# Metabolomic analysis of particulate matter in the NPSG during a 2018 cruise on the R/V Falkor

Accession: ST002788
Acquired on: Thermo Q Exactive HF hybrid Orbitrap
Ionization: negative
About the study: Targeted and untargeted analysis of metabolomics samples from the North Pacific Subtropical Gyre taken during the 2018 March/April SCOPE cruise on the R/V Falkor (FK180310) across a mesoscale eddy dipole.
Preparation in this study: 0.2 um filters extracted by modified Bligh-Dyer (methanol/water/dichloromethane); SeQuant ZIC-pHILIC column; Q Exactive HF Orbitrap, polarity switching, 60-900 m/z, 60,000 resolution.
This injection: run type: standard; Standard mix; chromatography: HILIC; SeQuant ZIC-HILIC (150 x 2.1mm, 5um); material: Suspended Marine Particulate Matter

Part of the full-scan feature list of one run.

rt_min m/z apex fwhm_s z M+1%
13.57 82.029 5.5e5 4 - -
13.57 110.035 3.9e5 4 - -
13.57 125.035 2.5e5 4 - -
13.57 60.974 1.8e5 21 - -
13.57 137.035 1.7e5 8 - -
13.57 146.071 1.7e5 9 - -
13.57 99.019 1.7e5 15 - -
13.57 61.010 1.6e5 49 - -
13.57 149.046 1.6e5 8 - -
13.57 141.001 9.4e4 22 - -
13.58 146.024 1.5e5 23 - -
13.58 84.008 1.3e5 29 - -
13.58 94.963 1.2e5 5 - -
13.60 61.017 5.1e5 10 - -
13.62 149.008 2.1e5 45 - -
13.63 742.070 1.5e5 11 - -
13.63 289.129 1.0e5 9 - -
13.65 60.975 1.6e5 7 - -
13.65 173.082 1.5e5 14 - -
13.65 160.051 9.6e4 8 - -
13.65 133.059 8.9e4 7 - -
13.65 109.941 8.6e4 8 - -
13.66 82.029 5.4e5 8 - -
13.66 125.035 1.9e5 4 - -
13.66 135.970 1.6e5 47 - -
13.66 216.089 1.4e5 8 - -
13.66 114.019 1.3e5 4 - -
13.66 198.078 1.3e5 18 - -
13.66 97.065 8.3e4 12 - -
13.69 256.947 1.3e5 50 - -
13.69 174.974 8.2e4 12 - -
13.71 158.008 8.1e4 7 - -
13.72 114.935 2.6e5 57 - -
13.72 103.998 2.5e5 16 - -
13.74 60.967 4.7e5 10 - -
13.74 164.046 1.3e5 9 - -
13.75 61.027 2.6e5 14 - -
13.77 80.011 1.0e5 14 - -
13.78 215.092 9.6e4 18 - -
13.80 105.935 1.6e5 77 - -
13.80 60.975 1.5e5 7 - -
13.81 60.869 5.9e5 11 - -
13.81 172.062 1.9e5 22 - -
13.83 311.898 1.3e5 17 - -
13.84 560.876 1.5e5 23 - -
13.84 84.008 1.4e5 12 - -
13.86 60.947 2.5e5 28 - -
13.86 227.277 2.0e5 27 - -
13.86 60.974 1.7e5 6 - -
13.87 61.027 2.7e5 13 - -
13.87 79.956 1.7e5 10 - -
13.87 213.149 8.2e4 7 - -
13.89 61.036 2.6e5 36 - -
13.89 103.039 1.4e5 28 - -
13.89 60.977 1.3e5 6 - -
13.89 213.089 1.2e5 5 - -
13.89 188.057 1.1e5 6 - -
13.90 60.967 4.2e5 13 - -
13.90 156.942 8.9e4 14 - -
13.90 198.955 8.1e4 10 - -
13.92 61.017 5.3e5 8 - -
13.93 60.869 4.6e5 9 - -
13.93 252.921 1.0e5 11 - -
13.95 146.024 1.2e5 15 - -
13.95 152.917 1.1e5 9 - -
13.98 355.025 2.8e5 12 - -
13.98 165.077 1.3e5 6 - -
13.98 215.093 1.2e5 20 - -
14.00 344.542 2.3e5 9 - -
14.00 98.955 2.1e5 16 - -
14.00 166.054 1.6e5 70 - -
14.01 130.040 7.7e5 5 - -
14.01 134.035 7.7e5 11 - -
14.01 81.045 7.2e5 10 - -
14.01 123.055 7.1e5 9 - -
14.01 171.067 6.8e5 5 - -
14.01 120.056 6.5e5 11 - -
14.01 133.051 6.3e5 7 - -
14.01 157.051 6.3e5 8 - -
14.01 82.040 5.9e5 6 - -
14.01 118.040 5.9e5 11 - -
14.01 175.062 5.5e5 8 - -
14.01 150.066 5.4e5 10 - -
14.01 65.997 5.3e5 15 - -
14.01 110.035 5.3e5 6 - -
14.01 159.067 5.2e5 11 - -
14.01 107.024 5.2e5 7 - -
14.01 108.019 5.1e5 13 - -
14.01 111.055 5.0e5 9 - -
14.01 136.939 5.0e5 35 - -
14.01 162.067 4.6e5 9 - -
14.01 121.040 4.5e5 9 - -
14.01 95.024 4.5e5 10 - -
14.01 147.067 4.4e5 8 - -
14.01 124.051 4.3e5 8 - -
14.01 138.066 3.8e5 5 - -
14.01 93.008 3.8e5 11 - -
14.01 149.046 3.6e5 9 - -
14.01 98.024 3.6e5 8 - -
14.01 86.024 3.6e5 20 - -
14.01 90.009 3.5e5 7 - -
14.01 177.078 3.4e5 9 - -
14.01 111.019 3.2e5 8 - -
14.01 189.078 3.2e5 8 - -
14.01 186.078 3.2e5 10 - -
14.01 97.040 3.1e5 11 - -
14.01 146.071 3.1e5 9 - -
14.01 125.035 3.0e5 14 - -
14.01 160.051 3.0e5 10 - -
14.01 99.019 3.0e5 6 - -
14.01 137.035 2.9e5 9 - -
14.01 173.046 2.8e5 12 - -
14.01 172.062 2.7e5 7 - -
14.01 146.035 2.7e5 6 - -
14.01 152.046 2.6e5 8 - -
14.01 119.024 2.5e5 5 - -
14.01 144.056 2.5e5 7 - -
14.01 116.024 2.5e5 17 - -
14.01 161.046 2.5e5 13 - -
14.01 134.071 2.5e5 4 - -
14.01 96.056 2.4e5 5 - -
14.01 202.073 2.3e5 26 - -
14.01 114.019 2.3e5 11 - -
14.01 100.039 2.2e5 6 - -
14.01 75.008 2.1e5 30 - -
14.01 113.035 2.1e5 11 - -
14.01 166.062 2.1e5 15 - -
14.01 133.040 2.1e5 8 - -
14.01 67.029 2.1e5 5 - -
14.01 120.019 1.9e5 5 - -
14.01 123.019 1.9e5 7 - -
14.01 150.030 1.8e5 14 - -
14.01 127.050 1.8e5 5 - -
14.01 201.077 1.7e5 16 - -
14.01 76.003 1.7e5 8 - -
14.01 160.062 1.7e5 5 - -
14.01 183.067 1.7e5 8 - -
14.01 203.093 1.7e5 39 - -
14.01 135.055 1.7e5 15 - -
14.01 216.089 1.5e5 16 - -
14.01 184.062 1.5e5 10 - -
14.01 138.030 1.5e5 15 - -
14.01 164.046 1.5e5 10 - -
14.01 185.082 1.5e5 38 - -
14.01 200.094 1.3e5 5 - -
14.01 174.067 1.3e5 13 - -
14.01 174.078 1.3e5 6 - -
14.01 94.029 1.3e5 15 - -
14.01 158.046 1.2e5 10 - -
14.01 191.093 1.2e5 13 - -
14.01 210.078 1.2e5 11 - -
14.01 133.059 1.2e5 12 - -
14.01 196.062 1.2e5 15 - -
14.01 178.062 1.1e5 14 - -
14.01 132.019 1.1e5 9 - -
14.03 105.045 6.1e5 16 - -
14.03 60.979 2.1e5 13 - -
14.03 89.013 1.1e5 5 - -
14.03 129.018 1.0e5 17 - -
14.03 219.088 8.4e4 5 - -
14.04 355.526 1.3e5 8 - -
14.04 118.941 8.4e4 8 - -
14.07 60.870 4.3e5 8 - -
14.07 61.027 3.0e5 15 - -
14.07 147.029 1.1e5 9 - -
14.07 191.019 1.1e5 7 - -
14.10 61.009 1.7e5 32 - -
14.10 152.046 1.4e5 8 - -
14.10 134.071 1.3e5 10 - -
14.10 127.039 1.1e5 41 - -
14.13 94.963 9.4e4 5 - -
14.15 61.002 5.7e5 10 - -
14.15 60.974 1.9e5 15 - -
14.15 174.940 1.4e5 97 - -
14.15 560.877 1.2e5 10 - -
14.16 99.044 1.6e5 17 - -
14.19 60.870 5.2e5 6 - -
14.19 611.145 3.0e5 16 - -
14.19 150.959 1.5e5 14 - -
14.19 165.019 1.2e5 11 - -
14.22 92.024 7.0e5 5 - -
14.22 128.967 1.8e5 33 - -
14.22 213.073 1.5e5 6 - -
14.24 156.942 9.6e4 11 - -
14.25 129.018 1.0e5 18 - -
14.25 146.024 9.8e4 19 - -
14.25 311.897 9.5e4 18 - -
14.25 219.088 8.5e4 6 - -
14.28 198.956 9.0e4 5 - -
14.31 60.967 4.6e5 5 - -
14.31 88.987 1.9e5 27 - -
14.33 310.898 1.0e5 5 - -
14.34 61.027 2.4e5 20 - -
14.34 60.974 1.6e5 19 - -
14.34 105.959 1.0e5 24 - -
14.36 277.130 1.7e5 36 - -
14.36 166.054 1.1e5 33 - -
14.36 255.923 9.9e4 7 - -
14.37 61.009 1.9e5 14 - -
14.37 85.028 1.1e5 15 - -
